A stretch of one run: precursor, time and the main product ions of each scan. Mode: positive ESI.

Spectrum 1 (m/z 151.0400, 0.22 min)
"146.030","19"
"132.004","9"
"130.018","5"
"129.022","17"
"128.019","100"
"124.015","5"
"123.015","6"
"122.019","51"
"118.035","19"
"110.010","6"
"107.960","19"
"107.086","6"
"105.963","6"
"105.071","3"
"105.003","30"
"101.026","6"
"100.024","50"
"99.003","17"
"97.010","6"
"88.004","7"
"86.993","10"
"82.014","8"

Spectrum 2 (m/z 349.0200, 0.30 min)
"349.017","100"
"321.774","6"
"312.012","5"
"307.025","9"
"305.027","75"
"263.036","8"
"261.038","43"
"259.026","17"
"235.042","27"
"234.049","6"
"233.043","85"
"232.000","7"
"215.034","14"
"207.978","20"
"205.014","7"
"199.052","27"
"169.029","10"
"159.009","6"
"112.100","6"
"72.942","3"

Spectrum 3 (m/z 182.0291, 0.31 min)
"175.008","2"
"161.009","4"
"160.013","12"
"159.969","17"
"159.013","100"
"158.017","3"
"156.997","7"
"154.980","1"
"144.997","12"
"141.959","13"
"141.002","1"
"136.076","3"
"131.974","31"
"131.954","2"
"130.982","16"
"123.044","2"
"116.966","12"
"113.964","65"
"90.948","5"
"80.945","2"
"72.937","8"
"56.943","1"

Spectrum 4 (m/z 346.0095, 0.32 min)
"302.023","43"
"217.029","15"
"172.031","13"
"132.984","8"
"132.946","7"
"114.936","7"
"113.103","8"
"112.099","100"
"112.042","7"
"87.049","6"
"75.887","6"
"70.066","7"

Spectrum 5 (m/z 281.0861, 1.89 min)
"281.086","87"
"214.117","10"
"213.114","10"
"207.042","9"
"206.039","100"
"205.047","73"
"204.044","61"
"176.017","3"
"159.010","3"
"158.007","42"
"157.015","28"
"156.011","30"
"125.091","34"
"124.087","92"
"122.071","7"
"110.060","3"
"109.048","16"
"108.044","43"
"95.060","3"
"93.053","11"
"92.049","25"
"68.050","4"

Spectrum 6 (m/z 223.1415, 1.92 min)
"223.141","100"
"201.977","1"
"200.973","9"
"199.997","14"
"194.994","3"
"177.982","1"
"177.957","8"
"176.981","15"
"174.995","1"
"159.971","3"
"158.999","1"
"156.984","5"
"155.975","12"
"141.959","5"
"137.965","1"
"132.960","1"
"131.976","1"
"113.964","6"
"107.983","1"
"102.092","1"
"76.013","1"
"60.903","1"

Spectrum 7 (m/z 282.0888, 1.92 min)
"282.089","36"
"214.117","3"
"213.113","8"
"208.042","3"
"207.043","18"
"206.039","100"
"205.047","12"
"204.043","8"
"176.016","3"
"159.010","8"
"158.006","40"
"157.015","5"
"156.010","2"
"125.091","15"
"124.087","56"
"122.071","5"
"110.059","3"
"109.048","7"
"108.044","27"
"93.052","3"
"92.049","11"
"68.049","4"

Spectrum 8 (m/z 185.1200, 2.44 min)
"181.951","27"
"163.940","36"
"163.002","13"
"162.007","24"
"153.958","9"
"146.961","17"
"143.997","19"
"136.955","10"
"135.945","12"
"135.008","7"
"128.951","23"
"123.945","29"
"120.981","11"
"117.980","13"
"116.972","8"
"105.935","16"
"102.970","24"
"90.948","18"
"88.022","8"
"85.028","6"
"84.960","100"
"55.935","29"

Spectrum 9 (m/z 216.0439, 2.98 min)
"212.034","19"
"202.033","61"
"200.131","6"
"198.112","10"
"198.021","3"
"194.985","8"
"194.946","21"
"194.030","7"
"193.028","86"
"184.024","5"
"176.972","25"
"170.052","77"
"161.047","100"
"156.011","32"
"155.072","5"
"152.043","8"
"146.963","5"
"128.952","7"
"108.044","21"
"93.057","22"
"92.049","14"
"56.965","12"

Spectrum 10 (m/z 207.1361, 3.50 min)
"207.136","3"
"203.938","5"
"185.930","1"
"184.969","2"
"167.013","2"
"162.007","6"
"145.002","1"
"143.997","50"
"133.976","1"
"125.986","18"
"120.981","11"
"115.964","2"
"102.970","23"
"84.960","100"

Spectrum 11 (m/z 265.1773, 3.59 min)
"265.181","74"
"243.925","5"
"238.919","16"
"220.906","100"
"219.156","5"
"210.923","9"
"208.141","5"
"207.135","64"
"202.898","18"
"192.913","9"
"143.087","5"
"124.847","6"
"114.002","4"
"81.070","6"

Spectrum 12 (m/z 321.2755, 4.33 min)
"321.275","89"
"252.875","5"
"210.156","20"
"209.154","100"
"195.942","4"
"123.093","5"

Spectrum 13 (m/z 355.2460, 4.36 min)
"355.245","100"
"333.859","16"
"313.884","4"
"308.902","7"
"305.859","6"
"264.273","4"
"184.076","5"

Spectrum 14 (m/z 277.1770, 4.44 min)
"277.177","19"
"254.949","5"
"237.943","2"
"236.938","18"
"232.937","2"
"231.933","26"
"231.911","1"
"219.933","5"
"214.926","6"
"213.923","100"
"213.894","4"
"204.043","6"
"203.938","7"
"201.923","13"
"195.914","3"
"185.931","3"
"183.912","14"
"169.933","9"
"156.013","3"
"149.023","4"
"124.087","4"
"55.935","11"

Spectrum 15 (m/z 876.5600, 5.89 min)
"809.594","2"
"808.596","2"
"782.763","1"
"626.529","2"
"625.522","2"
"229.286","1"
"185.079","4"
"184.073","100"
"158.087","1"
"146.982","33"
"125.001","2"
"109.102","2"
"95.086","2"
"86.096","21"
"83.086","1"
"81.070","2"
"60.081","2"
"57.071","2"

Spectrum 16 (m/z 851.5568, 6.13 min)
"817.982","1"
"599.507","1"
"529.140","1"
"452.315","1"
"185.079","6"
"184.073","100"
"147.986","1"
"146.982","44"
"125.001","5"
"95.086","2"
"87.101","1"
"86.096","26"
"83.086","1"
"81.071","1"
"71.086","1"
"71.074","2"
"60.082","1"
"57.071","2"

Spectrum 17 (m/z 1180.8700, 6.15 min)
"780.590","4"
"740.458","4"
"558.151","3"
"329.934","3"
"223.905","4"
"196.058","4"
"185.079","5"
"184.073","100"
"156.091","3"
"146.982","83"
"125.001","4"
"87.100","4"
"86.096","50"
"83.086","3"
"81.071","4"
"71.086","5"
"69.070","3"
"67.055","5"
"66.002","3"
"57.071","4"

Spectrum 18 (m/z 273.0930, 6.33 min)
"273.094","100"
"117.940","2"

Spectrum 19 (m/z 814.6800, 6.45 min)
"186.078","2"
"185.077","10"
"184.074","100"
"146.982","11"
"125.000","5"
"104.107","2"
"95.086","1"
"87.101","1"
"86.096","18"
"83.086","1"
"69.071","1"
"60.081","3"
"57.071","1"

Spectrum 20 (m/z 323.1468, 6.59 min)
"323.146","100"
"282.318","5"
"251.128","8"
"158.023","5"
"135.989","4"
"111.073","4"
"87.045","9"
"85.102","5"
"69.071","6"

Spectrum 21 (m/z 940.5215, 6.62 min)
"663.379","5"
"621.493","9"
"184.075","12"
"146.982","100"
"106.930","4"
"99.883","4"
"86.096","47"
"81.888","4"
"57.071","5"
"52.923","3"

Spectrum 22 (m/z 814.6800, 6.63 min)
"633.531","1"
"186.078","3"
"185.077","11"
"184.073","100"
"146.982","9"
"125.000","4"
"87.101","2"
"86.096","15"
"83.086","1"
"81.070","1"
"69.070","2"
"60.082","2"

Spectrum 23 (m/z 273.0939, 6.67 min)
"273.094","100"
"240.016","2"
"151.855","2"
"87.045","3"
"68.942","2"

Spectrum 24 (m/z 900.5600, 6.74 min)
"649.517","5"
"638.174","4"
"469.337","3"
"184.076","25"
"146.982","100"
"97.102","5"
"95.086","5"
"91.930","3"
"86.096","56"
"83.086","4"
"81.071","4"
"79.055","4"
"59.050","5"
"57.071","4"

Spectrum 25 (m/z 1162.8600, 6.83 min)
"690.404","2"
"597.495","2"
"514.741","2"
"290.994","1"
"243.946","1"
"233.865","1"
"220.848","1"
"218.908","1"
"198.969","1"
"185.079","8"
"184.073","100"
"146.982","36"
"125.001","4"
"95.086","2"
"86.096","21"
"81.070","2"
"60.081","1"

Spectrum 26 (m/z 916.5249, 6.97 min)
"782.582","2"
"781.569","3"
"780.566","8"
"721.495","3"
"597.484","12"
"597.059","2"
"575.514","3"
"487.029","2"
"184.075","6"
"164.995","2"
"157.172","2"
"146.982","100"
"109.102","2"
"95.086","3"
"86.096","41"
"85.102","2"
"81.070","3"
"71.086","3"
"71.073","2"
"69.070","2"
"67.055","3"
"57.070","3"

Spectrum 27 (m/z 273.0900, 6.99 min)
"273.094","100"
"150.104","3"
"60.913","2"
"56.015","2"
"55.045","1"

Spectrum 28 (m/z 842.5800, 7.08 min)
"518.813","3"
"421.889","3"
"185.080","4"
"184.073","100"
"146.982","71"
"87.100","4"
"86.096","38"
"83.086","4"
"75.081","3"
"71.086","4"
"71.073","3"
"69.070","4"
"67.055","3"
"57.070","2"
"55.909","2"

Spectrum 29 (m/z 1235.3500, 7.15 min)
"1216.384","5"
"810.790","5"
"708.384","5"
"676.273","5"
"359.033","10"
"356.075","8"
"355.076","26"
"299.066","7"
"285.011","11"
"239.099","6"
"238.083","5"
"237.083","25"
"225.046","8"
"184.075","8"
"167.057","8"
"146.982","100"
"95.086","5"
"92.886","5"
"91.057","45"
"86.096","46"
"81.070","5"
"73.047","6"

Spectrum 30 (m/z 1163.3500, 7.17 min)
"618.599","2"
"602.535","2"
"558.905","2"
"493.697","2"
"185.079","4"
"184.073","100"
"146.984","39"
"125.001","3"
"94.046","2"
"86.096","32"
"81.071","2"
"71.086","2"
"60.081","2"

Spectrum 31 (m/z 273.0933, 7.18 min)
"273.094","100"
"240.835","2"
"119.030","2"
"87.045","3"
"72.023","1"

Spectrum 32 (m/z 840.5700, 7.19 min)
"624.407","3"
"185.079","14"
"184.073","100"
"171.065","3"
"146.982","70"
"95.086","3"
"86.096","44"
"83.086","4"
"71.073","2"
"69.070","3"
"67.055","2"
"57.070","3"
"53.967","1"

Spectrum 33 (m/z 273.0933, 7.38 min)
"273.094","100"
"257.123","2"
"159.089","2"
"142.936","2"
"91.929","2"
"59.061","1"
"55.937","1"

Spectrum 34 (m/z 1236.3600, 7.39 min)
"744.696","7"
"356.076","8"
"355.076","13"
"299.063","10"
"285.013","7"
"239.077","7"
"237.081","21"
"184.076","27"
"146.982","100"
"91.058","39"
"86.096","61"
"57.935","6"
"50.076","5"

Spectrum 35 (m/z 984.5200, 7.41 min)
"781.560","5"
"622.613","5"
"597.492","12"
"522.767","4"
"331.316","4"
"181.045","4"
"146.982","100"
"109.102","4"
"95.086","4"
"86.096","43"
"83.086","4"

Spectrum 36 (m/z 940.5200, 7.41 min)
"621.494","16"
"408.160","3"
"227.962","2"
"188.944","2"
"184.075","3"
"155.885","2"
"147.986","3"
"146.982","100"
"109.102","2"
"95.086","5"
"93.070","3"
"87.952","2"
"86.096","62"
"83.086","3"
"81.070","3"
"71.086","4"
"67.055","5"
"57.071","4"

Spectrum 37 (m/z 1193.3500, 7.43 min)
"597.492","5"
"475.225","4"
"184.074","64"
"147.987","4"
"146.982","100"
"93.058","4"
"86.096","63"
"81.071","5"
"69.100","4"
"69.071","4"
"67.055","3"
"60.081","3"
"57.071","4"
"50.915","3"

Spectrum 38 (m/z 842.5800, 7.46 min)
"185.079","5"
"184.073","100"
"151.113","3"
"146.982","67"
"97.102","4"
"95.086","4"
"89.914","2"
"86.096","50"
"83.086","3"
"71.086","4"
"69.070","5"
"67.055","2"
"57.071","4"

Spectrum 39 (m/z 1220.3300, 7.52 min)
"625.525","4"
"622.499","3"
"198.091","4"
"184.076","12"
"173.861","3"
"146.982","100"
"133.075","3"
"95.086","4"
"86.096","55"
"85.102","3"
"83.086","3"
"81.070","4"
"72.992","2"
"71.074","3"
"69.970","2"
"69.071","3"

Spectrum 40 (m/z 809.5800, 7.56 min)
"626.514","3"
"625.515","3"
"185.077","5"
"184.073","100"
"147.985","1"
"146.982","28"
"125.000","4"
"109.101","1"
"104.107","1"
"95.085","3"
"87.100","1"
"86.096","23"
"83.086","1"
"81.070","3"
"71.086","1"
"71.073","1"
"67.054","2"
"60.081","2"
"57.070","2"

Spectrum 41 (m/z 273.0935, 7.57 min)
"273.094","100"
"248.775","2"
"150.104","2"

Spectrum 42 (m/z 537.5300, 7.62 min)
"300.312","5"
"299.305","25"
"284.295","1"
"283.282","26"
"282.277","100"
"282.249","5"
"281.294","35"
"57.071","2"

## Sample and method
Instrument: Q Exactive
Run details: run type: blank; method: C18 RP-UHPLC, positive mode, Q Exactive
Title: ONR HumanStudy
